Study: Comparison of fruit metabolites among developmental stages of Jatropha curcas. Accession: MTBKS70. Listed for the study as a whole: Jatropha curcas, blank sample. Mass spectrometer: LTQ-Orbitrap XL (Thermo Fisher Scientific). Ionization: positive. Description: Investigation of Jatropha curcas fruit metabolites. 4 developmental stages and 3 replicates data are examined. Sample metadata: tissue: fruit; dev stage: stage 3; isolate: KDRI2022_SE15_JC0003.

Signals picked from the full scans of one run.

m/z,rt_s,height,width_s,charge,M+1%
235.175,29,6.1e4,62,-,-
134.987,33,3.5e5,8,-,-
134.987,48,3.4e5,21,-,-
416.953,56,3.4e4,39,-,-
157.997,60,3.0e4,39,-,-
102.013,62,3.7e5,21,-,-
173.030,62,2.6e5,79,1,22
104.009,68,3.2e4,55,-,-
158.000,69,6.6e4,29,-,-
185.117,77,3.1e4,29,-,-
570.827,79,3.0e4,39,-,-
176.013,85,2.3e5,161,-,-
235.174,85,7.5e4,14,-,-
235.175,85,7.4e4,60,-,-
314.269,85,5.0e4,207,-,-
415.448,87,7.5e4,16,-,-
580.594,93,3.0e4,18,-,-
120.024,101,2.6e5,134,-,-
199.180,101,8.7e4,215,-,-
235.187,101,5.8e4,62,1,24
195.123,101,3.9e4,111,-,-
558.919,113,4.7e4,38,-,-
412.452,115,3.9e4,14,-,-
549.266,117,4.2e4,22,-,-
185.117,117,4.0e4,24,-,-
235.175,121,8.7e4,42,-,-
235.187,121,5.8e4,48,-,-
534.936,123,3.2e4,18,-,-
171.101,123,3.1e4,38,-,-
134.063,129,9.1e4,201,-,-
185.117,131,3.8e4,26,-,-
415.950,135,5.2e4,24,-,-
158.008,135,5.1e4,20,-,-
555.601,135,4.6e4,10,-,-
151.035,135,3.2e4,18,-,-
199.133,141,4.3e4,143,-,-
196.154,141,3.7e4,42,-,-
213.148,145,5.3e4,179,-,-
102.089,145,4.3e4,12,-,-
235.174,147,6.0e4,16,-,-
819.916,149,4.3e4,12,-,-
103.112,153,3.5e5,52,-,-
134.987,159,3.8e5,152,-,-
436.342,159,1.1e5,225,-,-
127.039,159,9.5e4,157,-,-
179.064,159,4.1e4,68,-,-
559.254,163,3.1e4,16,-,-
158.961,167,3.4e4,32,-,-
577.804,167,3.4e4,16,2,70
535.270,167,3.1e4,62,3,66
150.058,171,7.7e4,215,-,-
175.036,177,4.1e4,113,-,-
415.699,178,4.2e4,24,-,-
141.091,183,3.8e4,90,-,-
570.324,185,4.1e4,98,-,-
179.013,187,1.9e5,91,-,-
116.976,189,6.5e4,64,-,-
412.202,189,5.8e4,22,-,-
173.117,189,3.1e4,128,-,-
185.117,192,4.9e4,30,-,-
151.035,192,3.3e4,60,-,-
235.175,194,7.2e4,68,-,-
1148.760,196,3.4e4,58,-,-
235.170,198,4.2e4,38,-,-
328.321,200,1.1e5,187,-,-
300.289,200,7.6e4,167,-,-
266.123,200,5.4e4,188,-,-
127.075,200,4.1e4,90,-,-
437.345,200,3.5e4,136,-,-
314.305,200,3.3e4,88,-,-
208.191,202,4.6e4,129,-,-
173.030,206,8.0e4,80,-,-
241.216,208,5.4e4,56,-,-
1146.754,210,1.2e5,223,-,-
158.000,210,4.3e4,34,-,-
546.612,210,3.2e4,90,-,-
134.987,212,3.4e5,14,-,-
235.186,212,6.9e4,24,-,-
821.405,212,3.3e4,14,-,-
553.930,216,4.7e4,20,-,-
141.091,216,4.0e4,54,-,-
132.004,220,1.7e5,16,1,6
1147.757,220,8.3e4,238,-,-
185.117,222,4.6e4,32,-,-
157.086,224,3.2e4,86,-,-
134.987,226,3.6e5,45,-,-
159.084,230,3.4e4,115,-,-
579.609,232,3.3e4,26,-,-
104.115,234,5.1e4,64,-,-
153.016,234,3.5e4,49,-,-
179.070,234,3.1e4,68,-,-
119.107,236,7.2e4,127,-,-
158.006,236,3.8e4,73,-,-
132.004,238,1.8e5,44,-,-
534.936,238,3.5e4,47,-,-
236.089,240,4.9e4,73,-,-
194.042,240,3.5e4,125,-,-
163.060,240,3.1e4,52,-,-
548.932,242,6.9e4,14,-,-
223.058,244,1.1e5,89,-,-
195.063,244,9.6e4,85,-,-
178.027,244,3.5e4,86,-,-
310.016,248,4.1e4,8,-,-
158.000,248,3.9e4,39,-,-
145.086,250,3.5e4,118,-,-
209.096,250,3.1e4,22,-,-
176.032,252,1.8e5,91,-,-
235.175,252,7.7e4,56,-,-
181.011,252,6.2e4,55,-,-
158.006,252,4.1e4,23,-,-
116.976,254,5.9e4,23,-,-
415.198,254,4.8e4,36,-,-
269.081,254,4.3e4,59,-,-
255.120,254,3.7e4,39,-,-
102.094,254,3.4e4,8,-,-
412.202,256,6.1e4,14,-,-
279.159,256,4.4e4,90,-,-
254.009,256,4.4e4,45,-,-
199.133,256,4.3e4,28,-,-
183.101,258,3.7e4,36,-,-
244.191,258,3.7e4,44,-,-
190.995,258,3.6e4,55,-,-
555.601,258,3.3e4,14,-,-
204.027,260,2.3e5,111,1,6
166.035,260,9.3e4,179,-,-
419.190,262,4.8e4,17,-,-
185.117,262,3.9e4,25,-,-
235.169,262,3.4e4,18,-,-
171.101,264,3.9e4,53,-,-
232.021,264,3.5e4,55,-,-
553.261,266,6.6e4,54,1,25
102.093,266,5.6e4,27,-,-
155.107,266,4.8e4,102,-,-
250.050,266,4.5e4,43,-,-
378.044,266,3.4e4,29,-,-
230.175,266,3.3e4,38,-,-
227.164,268,4.5e4,94,-,-
113.060,268,3.2e4,98,-,-
131.052,269,1.1e5,142,-,-
257.247,269,4.4e4,52,-,-
227.200,269,3.6e4,66,-,-
1125.684,269,3.5e4,17,-,-
285.279,269,3.2e4,61,-,-
169.122,271,3.2e4,146,-,-
253.216,273,3.7e4,185,-,-
129.127,273,3.7e4,76,-,-
143.107,273,3.5e4,70,-,-
1139.652,273,3.5e4,21,1,82
171.138,273,3.1e4,23,-,-
216.159,273,3.1e4,84,-,-
255.232,275,1.5e5,203,-,-
269.247,275,7.8e4,175,-,-
141.091,275,3.7e4,32,-,-
552.354,275,3.5e4,21,-,-
185.117,275,3.5e4,11,-,-
128.019,279,3.0e5,7,-,-
111.009,279,2.2e5,7,-,-
182.985,279,1.5e5,59,-,-
195.621,279,9.8e4,22,-,-
235.187,279,4.9e4,18,-,-
562.337,282,3.8e5,28,2,87
123.040,282,8.5e4,7,-,-
553.268,282,5.2e4,26,-,-
570.594,282,5.2e4,8,-,-
243.988,282,4.9e4,8,-,-
217.990,282,3.4e4,7,-,-
188.083,284,1.0e5,18,-,-
131.019,284,4.1e4,6,-,-
249.046,285,9.2e4,17,-,-
586.264,285,6.6e4,10,3,82
110.509,285,6.2e4,17,-,-
131.542,285,5.7e4,17,-,-
577.617,285,3.9e4,8,-,-
139.074,285,3.9e4,10,-,-
338.971,287,1.1e5,10,-,-
157.018,287,1.1e5,17,-,-
431.437,287,9.7e4,10,-,-
366.965,287,8.5e4,12,-,-
413.922,287,8.3e4,10,-,-
346.975,287,7.4e4,14,-,-
253.485,287,6.9e4,12,-,-
290.485,287,6.4e4,10,-,-
476.428,287,5.7e4,7,-,-
126.040,287,5.6e4,20,-,-
245.995,287,5.0e4,14,-,-
188.740,287,4.0e4,26,-,-
384.926,288,2.8e5,14,1,33
339.967,288,1.9e5,12,1,19
119.014,288,1.6e5,17,-,-
286.959,288,1.5e5,14,-,-
167.067,288,1.3e5,12,-,-
280.980,288,1.3e5,14,-,-
252.985,288,1.2e5,10,-,-
417.440,288,1.2e5,10,2,70
432.936,288,1.1e5,10,-,-
331.004,288,1.0e5,12,-,-
165.051,288,9.2e4,15,-,-
531.921,288,7.9e4,10,-,-
289.985,288,7.5e4,12,-,-
582.395,288,7.4e4,9,-,-
518.922,288,6.9e4,6,-,-
610.890,288,6.7e4,10,-,-
669.882,288,6.0e4,7,1,63
381.463,288,5.7e4,14,-,-
612.887,288,5.6e4,7,-,-
518.422,288,5.3e4,9,-,-
231.035,288,5.3e4,18,-,-
355.980,288,5.0e4,12,-,-
224.985,288,4.7e4,14,-,-
188.725,288,4.6e4,18,-,-
296.083,288,4.3e4,14,-,-
188.723,288,4.2e4,26,-,-
298.941,288,4.1e4,12,-,-
171.064,288,4.1e4,12,-,-
188.711,288,4.0e4,17,-,-
208.082,288,4.0e4,18,-,-
188.745,288,3.9e4,20,-,-
348.474,288,3.6e4,12,-,-
188.752,288,3.6e4,17,-,-
212.077,288,3.5e4,12,-,-
188.077,290,3.4e5,17,-,-
105.003,290,3.0e5,15,1,15
283.027,290,2.8e5,12,1,24
383.929,290,2.6e5,10,-,-
269.949,290,2.6e5,14,-,-
201.974,290,2.3e5,14,-,-
143.050,290,2.3e5,17,-,-
497.910,290,2.0e5,10,-,-
151.029,290,2.0e5,9,-,-
329.006,290,1.9e5,14,-,-
395.961,290,1.6e5,10,1,36
192.062,290,1.6e5,12,-,-
468.914,290,1.5e5,10,1,38
134.045,290,1.5e5,17,-,-
411.924,290,1.3e5,9,-,-
532.420,290,1.3e5,9,2,87
400.939,290,1.2e5,10,-,-
131.023,290,1.1e5,15,-,-
367.964,290,1.1e5,4,2,70
281.978,290,1.0e5,9,-,-
547.917,290,1.0e5,7,-,-
338.969,290,1.0e5,12,-,-
474.931,290,8.9e4,10,-,-
140.526,290,8.2e4,17,-,-
182.956,290,7.9e4,14,-,-
474.430,290,7.8e4,10,-,-
288.042,290,7.6e4,14,-,-
220.982,290,7.4e4,14,-,-
174.025,290,7.3e4,12,-,-
525.904,290,7.1e4,9,-,-
401.940,290,7.0e4,14,-,-
124.025,290,6.8e4,12,-,-
113.532,290,6.6e4,12,-,-
524.904,290,6.6e4,10,-,-
556.967,290,6.2e4,9,-,-
585.893,290,6.0e4,10,-,-
120.013,290,5.8e4,14,-,-
611.892,290,5.8e4,7,-,-
453.948,290,5.4e4,10,-,-
613.889,290,5.4e4,7,-,-
342.089,290,5.2e4,17,-,-
569.396,290,5.0e4,7,-,-
356.923,290,4.9e4,15,-,-
267.981,290,4.8e4,12,-,-
446.435,290,4.7e4,7,-,-
638.885,290,4.7e4,6,-,-
401.281,290,4.7e4,10,-,-
188.720,290,4.6e4,18,-,-
582.916,290,4.5e4,9,-,-
118.050,290,4.4e4,22,-,-
240.953,290,4.3e4,9,-,-
188.714,290,4.3e4,18,-,-
577.918,290,4.2e4,17,-,-
491.277,290,4.0e4,10,-,-
168.051,290,3.7e4,12,-,-
116.985,290,3.7e4,14,-,-
477.601,290,3.6e4,9,-,-
188.749,290,3.0e4,22,-,-
261.031,291,3.5e5,14,1,22
496.909,291,3.5e5,10,-,-
114.988,291,3.5e5,12,-,-
139.528,291,2.9e5,17,-,-
410.924,291,2.7e5,12,-,-
132.998,291,2.7e5,17,-,-
270.946,291,2.7e5,14,1,30
218.984,291,2.7e5,12,-,-
442.986,291,2.5e5,12,1,38
130.041,291,2.4e5,15,-,-
151.041,291,2.3e5,12,-,-
175.045,291,2.2e5,15,-,-
202.971,291,2.2e5,14,-,-
216.072,291,2.1e5,12,-,-
227.984,291,2.0e5,14,-,-
151.040,291,1.9e5,17,-,-
498.906,291,1.7e5,14,1,51
122.537,291,1.7e5,15,-,-
122.532,291,1.6e5,28,-,-
412.921,291,1.5e5,10,-,-
269.011,291,1.5e5,14,-,-
123.041,291,1.4e5,10,-,-
545.918,291,1.4e5,6,2,80
427.950,291,1.4e5,12,-,-
146.030,291,1.2e5,14,-,-
582.895,291,1.2e5,10,2,86
190.980,291,1.2e5,12,-,-
418.438,291,1.1e5,10,2,80
253.983,291,1.1e5,10,-,-
112.068,291,1.1e5,15,-,-
103.051,291,1.1e5,14,-,-
296.943,291,1.0e5,15,-,-
330.007,291,1.0e5,12,-,-
151.045,291,9.4e4,14,-,-
431.938,291,8.9e4,12,-,-
302.058,291,8.3e4,7,-,-
357.001,291,8.3e4,14,-,-
584.892,291,8.1e4,10,-,-
367.466,291,7.5e4,10,-,-
290.984,291,7.5e4,10,-,-
269.995,291,7.4e4,12,-,-
451.950,291,7.1e4,10,-,-
382.462,291,7.1e4,9,-,-
103.561,291,7.1e4,14,-,-
199.267,291,7.0e4,22,-,-
537.936,291,6.9e4,10,1,56
248.157,291,6.8e4,26,-,-
287.960,291,6.7e4,12,-,-
134.996,291,6.6e4,14,-,-
461.432,291,6.6e4,9,-,-
288.957,291,6.4e4,10,-,-
188.735,291,5.7e4,15,-,-
188.730,291,5.3e4,22,-,-
266.982,291,5.2e4,14,-,-
190.075,291,5.2e4,12,-,-
188.727,291,5.2e4,18,-,-
402.937,291,5.1e4,10,-,-
188.733,291,5.1e4,20,-,-
460.432,291,5.0e4,7,-,-
314.954,291,4.9e4,10,-,-
188.743,291,4.7e4,17,-,-
228.968,291,4.7e4,10,-,-
454.909,291,4.4e4,7,-,-
188.717,291,3.9e4,22,-,-
230.124,291,3.8e4,12,-,-
111.061,291,3.8e4,17,-,-
125.986,293,3.6e5,9,-,-
228.108,293,2.5e5,17,1,16
263.934,293,1.7e5,7,-,-
239.967,293,1.7e5,11,-,-
211.093,293,1.5e5,15,-,-
149.953,293,1.5e5,9,-,-
265.930,293,1.2e5,9,-,-
131.521,293,1.1e5,15,-,-
475.929,293,1.1e5,10,-,-
315.000,293,1.1e5,9,-,-
111.006,293,1.1e5,15,-,-
432.436,293,1.1e5,10,-,-
339.469,293,1.1e5,12,-,-
545.418,293,8.7e4,10,-,-
304.960,293,8.4e4,9,-,-
219.985,293,7.4e4,14,-,-
640.880,293,7.3e4,10,-,-
140.028,293,7.3e4,15,-,-
102.034,293,6.8e4,33,-,-
281.480,293,6.3e4,12,-,-
192.977,293,5.6e4,6,-,-
380.963,293,5.6e4,10,-,-
297.967,293,5.5e4,12,-,-
102.055,293,5.3e4,15,-,-
306.957,293,5.0e4,6,-,-
119.515,293,4.7e4,8,-,-
153.949,293,4.5e4,13,-,-
171.992,293,4.5e4,15,-,-
188.738,293,4.4e4,22,-,-
109.522,293,3.7e4,12,-,-
231.108,293,3.4e4,18,-,-
167.013,294,1.9e5,17,-,-
255.939,294,1.8e5,9,-,-
110.015,294,5.9e4,15,-,-
555.590,294,3.7e4,20,-,-
215.994,296,3.0e5,10,-,-
194.147,296,1.1e5,24,-,-
161.030,296,1.0e5,11,-,-
415.453,296,5.2e4,7,-,-
571.261,296,4.1e4,5,-,-
217.991,296,4.0e4,7,-,-
182.985,297,2.4e5,27,-,-
563.340,297,9.8e4,13,-,-
553.602,297,7.4e4,16,-,-
411.955,297,6.7e4,20,-,-
243.989,297,6.4e4,7,-,-
570.594,297,5.1e4,7,-,-
415.202,297,5.1e4,8,-,-
154.014,297,4.7e4,8,-,-
577.791,297,3.7e4,7,-,-
141.959,299,3.4e5,25,-,-
411.204,299,3.3e5,29,2,59
411.454,299,3.3e5,18,-,-
253.135,299,2.1e5,10,-,-
290.012,299,5.0e4,9,-,-
297.058,299,4.7e4,24,-,-
